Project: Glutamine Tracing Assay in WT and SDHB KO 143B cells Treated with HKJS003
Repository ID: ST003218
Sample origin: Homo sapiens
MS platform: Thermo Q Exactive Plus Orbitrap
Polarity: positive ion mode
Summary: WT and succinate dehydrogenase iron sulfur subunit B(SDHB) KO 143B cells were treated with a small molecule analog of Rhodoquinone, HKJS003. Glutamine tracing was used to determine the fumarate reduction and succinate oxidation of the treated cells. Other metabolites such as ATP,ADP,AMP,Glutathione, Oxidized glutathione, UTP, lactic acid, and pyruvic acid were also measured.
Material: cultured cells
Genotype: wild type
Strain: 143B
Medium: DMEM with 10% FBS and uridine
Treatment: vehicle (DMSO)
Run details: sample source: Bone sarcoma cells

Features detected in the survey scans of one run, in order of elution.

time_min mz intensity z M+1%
12.89 182.154 4.3e4 - -
12.89 193.123 3.9e4 - -
12.89 244.154 3.8e4 - -
12.92 219.109 3.3e5 - -
12.92 108.058 5.6e4 - -
12.92 225.149 4.1e4 - -
12.92 208.170 4.0e4 - -
12.92 127.123 3.7e4 - -
12.94 130.098 2.3e5 - -
12.94 157.109 5.5e4 - -
12.94 166.098 4.3e4 - -
12.94 196.126 4.2e4 - -
12.94 133.101 3.7e4 - -
12.96 219.083 2.9e5 - -
12.96 158.093 2.9e5 - -
12.96 238.115 1.2e5 - -
12.96 133.099 7.5e4 - -
12.96 222.112 6.4e4 - -
12.96 386.207 6.2e4 - -
12.96 175.131 5.2e4 - -
12.96 235.057 4.5e4 - -
12.96 214.180 4.3e4 - -
12.99 175.125 1.7e5 - -
12.99 130.155 9.3e4 - -
12.99 237.081 8.4e4 - -
12.99 119.086 7.4e4 - -
12.99 391.284 5.1e4 - -
12.99 371.213 4.4e4 - -
12.99 219.190 4.0e4 - -
12.99 114.105 3.6e4 - -
13.01 175.103 5.6e4 - -
13.01 175.097 4.4e4 - -
13.01 186.124 3.3e4 - -
13.01 241.065 3.1e4 - -
13.01 570.458 2.8e4 - -
13.04 108.058 7.2e4 - -
13.04 114.055 4.5e4 - -
13.06 74.103 4.9e4 - -
13.06 168.077 4.0e4 - -
13.06 151.112 3.1e4 - -
13.08 127.076 4.6e4 - -
13.08 208.133 4.2e4 - -
13.08 205.004 4.1e4 - -
13.08 688.200 3.9e4 - -
13.08 206.118 3.3e4 - -
13.08 170.093 3.1e4 - -
13.11 136.064 8.1e4 - -
13.11 84.056 3.5e4 - -
13.11 99.045 3.4e4 - -
13.11 222.149 3.3e4 - -
13.13 105.070 3.9e4 - -
13.13 102.055 3.3e4 - -
13.13 196.126 2.9e4 - -
13.16 217.950 3.4e4 - -
13.18 130.050 4.3e4 - -
13.18 377.229 3.5e4 - -
13.18 95.050 3.3e4 - -
13.21 193.122 4.0e4 - -
13.21 394.353 3.2e4 - -
13.23 172.146 4.7e4 - -
13.23 130.166 3.8e4 - -
13.23 142.098 3.6e4 - -
13.23 283.227 3.5e4 - -
13.23 87.094 3.2e4 - -
13.23 99.100 2.9e4 - -
13.25 116.053 4.3e4 - -
13.25 164.144 4.2e4 - -
13.28 130.154 9.5e4 - -
13.28 135.117 4.1e4 - -
13.28 221.017 4.0e4 - -
13.28 268.104 2.9e4 - -
13.30 218.984 7.1e4 - -
13.30 237.955 5.6e4 - -
13.30 180.067 3.4e4 - -
13.30 258.939 3.4e4 - -
13.30 117.111 3.1e4 - -
13.30 134.060 2.7e4 - -
13.33 180.904 4.8e4 - -
13.33 374.903 3.5e4 - -
13.35 108.058 4.9e4 - -
13.37 399.250 4.0e4 - -
13.37 138.067 3.9e4 - -
13.37 78.956 3.2e4 - -
13.40 129.055 3.3e4 - -
13.42 98.080 2.7e4 - -
13.42 96.056 2.7e4 - -
13.42 117.066 2.6e4 - -
13.45 189.135 1.8e5 - -
13.45 262.907 5.1e4 - -
13.45 188.111 2.9e4 - -
13.45 429.279 2.8e4 - -
13.47 104.107 2.5e5 - -
13.49 118.091 5.0e4 - -
13.49 117.111 4.3e4 - -
13.49 179.107 3.4e4 - -
13.49 436.342 3.3e4 - -
13.52 115.076 3.5e4 - -
13.52 84.056 3.5e4 - -
13.52 198.185 3.4e4 - -
13.52 191.129 3.3e4 - -
13.54 126.078 6.1e4 - -
13.54 140.071 3.1e4 - -
13.54 165.139 3.0e4 - -
13.57 220.133 4.9e4 - -
13.57 242.999 4.6e4 - -
13.57 131.070 4.1e4 - -
13.59 74.095 1.5e5 - -
13.59 130.154 9.4e4 - -
13.59 157.994 4.6e4 - -
13.59 217.950 4.5e4 - -
13.59 612.183 4.1e4 - -
13.59 258.939 3.6e4 - -
13.59 134.097 3.3e4 - -
13.59 150.103 2.6e4 - -
13.62 242.907 4.1e4 - -
13.62 205.004 4.1e4 - -
13.62 279.102 4.0e4 - -
13.62 133.080 3.9e4 - -
13.62 252.665 3.9e4 - -
13.62 253.180 3.6e4 - -
13.64 171.157 4.2e4 - -
13.64 183.113 3.6e4 - -
13.66 229.236 3.4e4 - -
13.66 204.008 3.1e4 - -
13.66 100.040 3.0e4 - -
13.69 151.075 3.7e4 - -
13.69 141.066 3.6e4 - -
13.69 300.253 3.3e4 - -
13.71 252.163 1.4e5 - -
13.71 155.082 3.5e4 - -
13.71 289.273 3.1e4 - -
13.74 350.327 4.7e4 - -
13.74 102.055 3.6e4 - -
13.74 184.986 3.1e4 - -
13.74 197.129 2.9e4 - -
13.76 106.087 4.0e4 - -
13.76 210.149 3.8e4 - -
13.76 130.050 3.5e4 - -
13.76 240.143 3.5e4 - -
13.76 191.129 3.2e4 - -
13.76 482.405 3.1e4 - -
13.76 84.064 3.0e4 - -
13.76 126.075 3.0e4 - -
13.78 197.117 4.4e4 - -
13.78 138.055 4.0e4 - -
13.78 230.139 3.9e4 - -
13.78 118.091 3.7e4 - -
13.78 394.353 3.6e4 - -
13.81 95.050 4.1e4 - -
13.81 214.981 3.9e4 - -
13.81 181.134 3.2e4 - -
13.81 154.923 3.1e4 - -
13.83 108.058 6.2e4 - -
13.83 164.144 4.1e4 - -
13.86 119.086 7.0e4 - -
13.86 74.101 5.3e4 - -
13.86 178.086 4.4e4 - -
13.86 358.234 3.1e4 - -
13.86 283.263 2.9e4 - -
13.86 213.112 2.9e4 - -
13.88 130.154 1.0e5 - -
13.88 197.009 3.6e4 - -
13.88 186.185 3.5e4 - -
13.90 104.107 3.4e5 - -
13.90 150.027 5.2e4 - -
13.90 250.051 3.4e4 - -
13.90 187.097 3.1e4 - -
13.93 108.058 5.0e4 - -
13.93 206.118 4.1e4 - -
13.93 161.096 3.6e4 - -
13.93 222.149 3.5e4 - -
13.93 98.080 3.5e4 - -
13.93 227.128 3.0e4 - -
13.95 129.055 3.3e4 - -
13.98 117.960 3.6e4 - -
13.98 144.066 3.5e4 - -
13.98 165.049 3.0e4 - -
14.00 222.921 4.9e4 - -
14.00 166.098 4.3e4 - -
14.00 162.907 3.7e4 - -
14.00 438.379 3.4e4 - -
14.03 200.201 4.4e4 - -
14.03 165.139 3.1e4 - -
14.05 120.091 4.2e4 - -
14.05 159.100 3.6e4 - -
14.05 197.129 3.3e4 - -
14.07 216.123 4.5e4 - -
14.07 217.950 3.6e4 - -
14.07 177.128 3.3e4 - -
14.07 234.918 3.3e4 - -
14.10 126.075 3.4e4 - -
14.12 253.180 3.9e4 - -
14.12 240.144 3.8e4 - -
14.12 169.086 3.7e4 - -
14.15 311.295 4.9e4 - -
14.17 133.101 5.3e4 - -
14.17 391.284 4.9e4 - -
14.17 130.166 4.9e4 - -
14.17 197.117 4.0e4 - -
14.17 133.080 3.9e4 - -
14.17 436.342 3.7e4 - -
14.17 130.168 3.6e4 - -
14.17 246.170 3.5e4 - -
14.17 198.149 3.4e4 - -
14.17 131.082 3.2e4 - -
14.19 151.035 3.3e5 - -
14.19 165.091 4.3e4 - -
14.19 181.015 3.9e4 - -
14.19 186.185 3.3e4 - -
14.19 213.112 2.8e4 - -
14.22 193.123 4.5e4 - -
14.22 199.170 4.1e4 - -
14.22 124.059 4.0e4 - -
14.22 225.149 3.9e4 - -
14.22 89.073 3.7e4 - -
14.22 244.155 3.6e4 - -
14.22 113.104 3.1e4 - -
14.24 196.126 4.3e4 - -
14.24 122.060 4.1e4 - -
14.24 171.157 4.0e4 - -
14.24 198.001 3.7e4 - -
14.24 283.227 3.4e4 - -
14.27 135.117 4.8e4 - -
14.27 131.165 4.8e4 - -
14.27 399.250 4.4e4 - -
14.27 259.190 4.2e4 - -
14.27 139.050 3.8e4 - -
14.29 172.112 5.6e4 - -
14.29 177.128 3.9e4 - -
14.29 304.176 3.8e4 - -
14.29 154.923 3.3e4 - -
14.31 163.033 5.0e4 - -
14.31 103.051 3.7e4 - -
14.31 198.113 3.6e4 - -
14.31 93.070 3.6e4 - -
14.34 186.912 4.0e4 - -
14.34 179.107 3.7e4 - -
14.34 242.907 3.7e4 - -
14.34 106.087 3.4e4 - -
14.34 140.071 3.0e4 - -
14.36 165.071 6.0e4 - -
14.36 226.937 3.1e4 - -
14.39 151.035 3.4e5 - -
14.39 162.091 3.4e4 - -
14.39 120.091 3.2e4 - -
14.39 170.081 2.7e4 - -
14.41 180.150 4.6e4 - -
14.41 134.071 3.2e4 - -
14.41 137.082 3.2e4 - -
14.41 294.228 3.0e4 - -
14.44 119.086 7.5e4 - -
14.44 158.081 4.4e4 - -
14.44 197.129 4.2e4 - -
14.44 184.986 3.8e4 - -
14.44 183.113 3.6e4 - -
14.44 116.144 3.5e4 - -
14.44 761.220 3.4e4 - -
14.44 289.274 3.4e4 - -
14.44 149.133 3.4e4 - -
14.44 74.076 3.3e4 - -
14.46 162.907 3.1e4 - -
14.46 218.186 3.1e4 - -
14.48 186.185 4.3e4 - -
14.48 330.073 4.1e4 - -
14.48 168.026 3.2e4 - -
14.48 283.263 3.1e4 - -
14.48 133.076 2.9e4 - -
14.51 150.078 4.7e4 - -
14.51 300.253 3.8e4 - -
14.51 131.082 3.0e4 - -
14.51 165.050 2.8e4 - -
14.53 213.112 3.7e4 - -
14.53 165.128 3.7e4 - -
14.53 228.171 3.6e4 - -
14.53 179.107 3.6e4 - -
14.53 98.080 3.3e4 - -
14.56 186.197 4.0e4 - -
14.56 133.080 3.5e4 - -
14.56 210.113 3.5e4 - -
14.58 127.112 4.2e4 - -
14.58 196.170 4.1e4 - -
14.58 452.881 4.0e4 - -
14.58 139.112 3.9e4 - -
14.58 121.088 3.6e4 - -
14.60 171.157 4.4e4 - -
14.60 88.079 4.2e4 - -
14.60 155.921 3.6e4 - -
14.60 193.144 3.6e4 - -
14.60 144.066 3.4e4 - -
14.63 151.035 3.1e5 - -
14.63 148.076 4.7e4 - -
14.63 122.060 4.1e4 - -
14.63 688.199 3.4e4 - -
14.63 113.104 3.2e4 - -
14.63 150.103 3.2e4 - -
14.65 108.058 6.6e4 - -
14.65 107.061 4.5e4 - -
14.65 130.098 4.1e4 - -
14.65 154.923 4.0e4 - -
14.65 148.087 3.8e4 - -
14.65 242.908 3.7e4 - -
14.65 73.029 3.7e4 - -
14.65 205.004 3.0e4 - -
14.68 104.107 2.5e5 - -
14.68 612.182 3.8e4 - -
14.70 171.157 4.3e4 - -
14.70 139.050 3.8e4 - -
14.70 186.124 3.7e4 - -
14.70 475.957 3.4e4 - -
14.72 119.084 5.4e4 - -
14.72 438.379 4.0e4 - -
14.72 134.060 3.1e4 - -
14.75 118.091 4.8e4 - -
14.75 210.149 3.4e4 - -
14.77 240.144 4.3e4 - -
14.77 187.097 3.7e4 - -
14.80 761.220 3.4e4 - -
14.80 130.169 3.2e4 - -
14.80 201.123 3.1e4 - -
14.82 108.058 6.5e4 - -
14.82 122.060 3.8e4 - -
14.82 198.113 3.6e4 - -
14.82 230.139 3.4e4 - -
14.87 113.112 3.4e4 - -
14.89 106.053 3.7e4 - -
14.89 358.234 3.7e4 - -
14.92 119.086 8.7e4 - -
14.92 280.984 5.4e4 - -
14.92 138.066 5.0e4 - -
14.92 198.001 4.7e4 - -
14.92 145.142 4.7e4 - -
14.92 169.086 3.9e4 - -
14.92 284.961 3.3e4 - -
14.92 197.009 3.0e4 - -
14.94 183.113 3.9e4 - -
14.94 186.912 3.8e4 - -
14.94 173.137 3.6e4 - -
14.97 74.095 1.5e5 - -
14.97 213.112 3.9e4 - -
14.97 168.113 3.3e4 - -
14.99 108.058 7.4e4 - -
14.99 238.228 3.0e4 - -
15.01 99.100 4.0e4 - -
15.01 154.923 3.4e4 - -
15.01 126.055 3.2e4 - -
15.01 208.170 3.1e4 - -
15.04 130.154 1.1e5 - -
15.04 126.078 6.2e4 - -
15.04 193.123 5.1e4 - -
15.04 240.144 5.0e4 - -
15.04 253.180 4.4e4 - -
15.04 229.236 4.1e4 - -
15.04 117.960 3.6e4 - -
15.04 285.200 3.5e4 - -
15.04 304.176 3.1e4 - -
15.04 210.113 3.0e4 - -
15.06 74.104 4.4e4 - -
15.06 214.099 3.7e4 - -
15.06 118.083 3.4e4 - -
15.09 216.123 4.3e4 - -
15.09 99.081 3.6e4 - -
15.09 113.104 3.4e4 - -
15.09 612.183 3.4e4 - -
15.11 452.881 4.8e4 - -
15.11 74.077 3.6e4 - -
15.13 761.220 4.1e4 - -
15.13 149.133 3.9e4 - -
15.16 119.086 7.9e4 - -
15.16 133.101 5.0e4 - -
15.16 164.144 4.5e4 - -
15.16 83.050 3.4e4 - -
15.16 98.080 3.3e4 - -
15.18 152.118 4.0e4 - -
15.18 350.327 3.9e4 - -
15.18 130.050 3.3e4 - -
15.21 89.108 2.3e5 - -
15.21 208.133 5.0e4 - -
15.21 311.295 4.1e4 - -
15.21 150.103 3.6e4 - -
15.21 475.957 3.4e4 - -
15.23 151.076 3.8e4 - -
15.23 161.096 3.4e4 - -
15.25 171.157 4.6e4 - -
15.25 197.009 4.4e4 - -
15.25 151.112 3.9e4 - -
15.25 186.197 3.3e4 - -
15.28 196.126 4.0e4 - -
15.28 184.889 4.0e4 - -
15.28 150.027 3.8e4 - -
15.28 377.229 3.7e4 - -
15.28 201.124 3.5e4 - -
15.28 162.091 3.3e4 - -
15.28 253.216 2.8e4 - -
15.30 138.055 4.2e4 - -
15.30 102.055 4.0e4 - -
15.30 131.082 3.8e4 - -
15.30 139.050 3.1e4 - -
15.33 130.154 1.0e5 - -
15.33 107.061 4.7e4 - -
15.33 165.139 4.5e4 - -
